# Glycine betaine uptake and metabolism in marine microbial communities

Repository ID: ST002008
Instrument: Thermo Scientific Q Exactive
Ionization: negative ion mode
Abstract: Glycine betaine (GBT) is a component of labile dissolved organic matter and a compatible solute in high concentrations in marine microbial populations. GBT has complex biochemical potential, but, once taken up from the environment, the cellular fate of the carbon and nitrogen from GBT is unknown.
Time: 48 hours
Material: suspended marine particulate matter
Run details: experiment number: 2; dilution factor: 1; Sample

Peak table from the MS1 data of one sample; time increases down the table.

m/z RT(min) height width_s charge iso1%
61.010 7.33 1.3e5 24 - -
222.915 7.33 1.1e5 8 - -
114.935 7.35 4.3e5 24 - -
144.957 7.35 1.5e5 29 - -
106.980 7.35 1.1e5 17 - -
60.967 7.36 2.0e5 16 - -
144.056 7.36 1.2e5 6 - -
80.916 7.36 9.3e4 12 - -
143.071 7.36 7.2e4 7 - -
105.045 7.38 2.7e5 13 - -
157.051 7.38 2.0e5 12 - -
107.024 7.38 1.9e5 6 - -
114.019 7.38 1.7e5 27 - -
97.040 7.38 1.6e5 5 - -
173.083 7.38 1.6e5 12 - -
95.024 7.38 1.3e5 11 - -
272.973 7.40 1.6e5 19 - -
61.027 7.41 3.0e5 15 - -
79.956 7.41 1.7e5 29 - -
209.969 7.41 1.3e5 19 - -
146.024 7.41 9.6e4 23 - -
292.931 7.43 1.6e5 34 - -
60.870 7.44 5.5e5 8 - -
126.986 7.44 2.8e5 27 - -
61.004 7.44 2.4e5 22 - -
213.074 7.44 1.4e5 6 - -
115.039 7.46 1.2e5 21 - -
239.140 7.46 1.1e5 18 - -
99.925 7.46 1.0e5 9 - -
146.965 7.48 1.2e5 11 - -
107.933 7.48 8.3e4 10 - -
68.013 7.49 4.9e5 11 - -
134.035 7.49 4.0e5 9 - -
131.035 7.49 3.6e5 8 - -
61.036 7.49 3.2e5 60 - -
133.051 7.49 2.8e5 12 - -
186.078 7.49 2.7e5 20 - -
164.035 7.49 2.0e5 38 - -
72.992 7.49 1.3e5 13 - -
358.903 7.49 8.5e4 8 - -
87.008 7.51 9.6e4 11 - -
60.957 7.52 2.1e5 14 - -
146.973 7.52 2.1e5 27 - -
252.938 7.54 2.0e5 28 - -
228.024 7.54 1.6e5 7 - -
334.897 7.54 9.1e4 8 - -
140.965 7.54 8.3e4 7 - -
82.029 7.55 4.1e5 9 - -
105.045 7.55 3.7e5 7 - -
123.055 7.55 3.7e5 10 - -
61.027 7.55 3.2e5 20 - -
122.035 7.55 3.0e5 6 - -
124.051 7.55 2.7e5 20 - -
157.051 7.55 2.3e5 8 - -
149.046 7.55 1.6e5 6 - -
92.024 7.57 5.1e5 6 - -
81.045 7.57 3.1e5 6 - -
222.915 7.57 1.6e5 11 - -
112.998 7.57 1.3e5 56 - -
180.958 7.58 1.6e5 13 - -
246.930 7.58 1.4e5 13 - -
60.978 7.61 2.2e5 32 - -
61.998 7.61 2.1e5 21 - -
156.942 7.61 1.9e5 19 - -
61.017 7.63 3.7e5 10 - -
60.966 7.63 2.0e5 13 - -
60.974 7.63 1.9e5 23 - -
214.082 7.63 1.3e5 8 - -
228.021 7.65 2.1e5 40 - -
114.935 7.66 4.1e5 8 - -
126.997 7.68 1.8e5 7 - -
299.686 7.71 4.5e5 41 - -
116.934 7.71 2.1e5 41 - -
228.023 7.72 1.8e5 6 - -
115.039 7.74 1.5e5 7 - -
286.732 7.75 1.5e5 13 - -
92.024 7.77 5.3e5 4 - -
82.040 7.77 5.0e5 4 - -
122.035 7.77 2.7e5 7 - -
171.067 7.77 2.4e5 14 - -
284.734 7.77 1.6e5 13 - -
65.013 7.78 4.1e5 9 - -
136.051 7.78 3.4e5 6 - -
131.035 7.78 3.3e5 12 - -
163.062 7.78 2.5e5 8 - -
159.067 7.78 2.4e5 11 - -
186.078 7.78 2.1e5 17 - -
171.847 7.80 1.9e5 59 - -
61.004 7.81 2.5e5 9 - -
390.822 7.81 2.3e5 27 - -
264.737 7.81 2.2e5 6 - -
228.019 7.81 2.0e5 52 - -
61.009 7.81 1.4e5 9 - -
162.840 7.83 3.2e5 24 - -
158.844 7.83 3.1e5 23 - -
130.040 7.83 2.4e5 11 - -
129.091 7.83 1.1e5 5 - -
308.676 7.85 1.1e5 14 - -
130.086 7.85 9.5e4 15 - -
160.842 7.86 6.0e5 22 - -
96.969 7.86 9.9e4 11 - -
169.849 7.88 5.4e5 55 - -
80.910 7.88 3.3e5 12 - -
78.912 7.88 2.7e5 20 - -
219.898 7.88 2.0e5 23 - -
120.908 7.88 1.1e5 9 - -
221.896 7.89 4.1e5 20 - -
222.765 7.89 3.8e5 47 - -
179.844 7.89 2.8e5 30 - -
208.061 7.89 1.3e5 26 - -
284.268 7.89 1.2e5 7 - -
394.818 7.89 1.1e5 13 - -
366.649 7.90 1.2e5 6 - -
87.008 7.90 1.1e5 6 - -
128.034 7.92 4.6e5 43 - -
342.846 7.92 4.2e5 11 - -
338.850 7.92 3.4e5 13 - -
224.763 7.92 3.4e5 24 - -
223.894 7.92 1.9e5 24 - -
189.078 7.92 1.4e5 10 - -
228.016 7.92 1.4e5 6 - -
181.842 7.94 2.8e5 22 - -
122.085 7.95 6.0e5 15 - -
283.936 7.95 4.6e5 13 - -
258.924 7.95 3.3e5 8 - -
285.934 7.95 3.0e5 9 - -
260.922 7.95 2.7e5 12 - -
202.011 7.97 6.2e5 13 - -
281.938 7.97 2.4e5 14 - -
61.007 7.97 2.0e5 14 - -
115.039 7.97 1.4e5 36 - -
300.685 7.97 1.4e5 11 - -
61.005 7.98 2.3e5 18 - -
61.005 7.98 1.6e5 7 - -
94.992 7.98 1.1e5 14 - -
392.820 8.01 3.5e5 23 - -
220.767 8.01 1.9e5 26 - -
303.887 8.01 1.6e5 18 - -
146.024 8.01 1.5e5 13 - -
210.059 8.01 1.5e5 37 - -
114.935 8.03 4.2e5 26 - -
61.027 8.03 3.1e5 26 - -
266.090 8.04 1.0e5 6 - -
267.074 8.06 1.5e5 12 - -
139.016 8.06 1.4e5 15 - -
117.018 8.06 1.0e5 7 - -
96.911 8.07 1.9e5 28 - -
112.985 8.07 1.5e5 20 - -
284.268 8.10 1.3e5 21 - -
107.043 8.12 3.0e5 9 - -
60.979 8.12 2.9e5 18 - -
133.051 8.12 2.6e5 22 - -
107.024 8.12 2.5e5 18 - -
307.678 8.13 1.9e5 41 - -
60.763 8.13 1.3e5 19 - -
214.081 8.15 1.8e5 30 - -
264.737 8.16 1.8e5 10 - -
301.889 8.16 1.5e5 23 - -
167.851 8.18 3.8e5 55 - -
60.967 8.18 2.9e5 17 - -
284.734 8.18 2.1e5 15 - -
286.732 8.18 2.0e5 14 - -
262.739 8.18 1.6e5 29 - -
131.083 8.18 1.6e5 19 - -
94.913 8.19 2.5e5 12 - -
175.062 8.19 1.9e5 4 - -
95.024 8.19 1.8e5 24 - -
72.992 8.19 1.1e5 7 - -
121.051 8.21 4.0e5 4 - -
148.051 8.21 3.0e5 18 - -
150.067 8.21 2.6e5 18 - -
124.051 8.21 1.9e5 11 - -
96.008 8.21 1.4e5 11 - -
300.685 8.21 1.3e5 14 - -
108.019 8.21 1.3e5 13 - -
61.027 8.22 3.3e5 9 - -
120.908 8.22 1.1e5 12 - -
129.091 8.22 9.0e4 7 - -
91.029 8.27 5.6e5 8 - -
308.677 8.27 1.8e5 9 - -
102.055 8.27 9.9e4 12 - -
146.024 8.27 8.4e4 8 - -
92.024 8.29 3.7e5 7 - -
105.045 8.29 3.6e5 8 - -
136.051 8.29 3.2e5 16 - -
111.055 8.29 2.9e5 6 - -
99.019 8.29 1.6e5 8 - -
198.078 8.29 1.3e5 12 - -
228.014 8.30 2.0e5 5 - -
118.910 8.30 1.8e5 20 - -
304.681 8.32 3.3e5 52 - -
157.051 8.32 3.1e5 11 - -
61.027 8.32 2.8e5 13 - -
90.009 8.32 1.1e5 6 - -
171.067 8.33 4.0e5 11 - -
131.035 8.33 3.8e5 11 - -
120.056 8.33 3.7e5 5 - -
130.040 8.33 3.1e5 15 - -
186.078 8.33 3.0e5 13 - -
159.067 8.33 2.9e5 15 - -
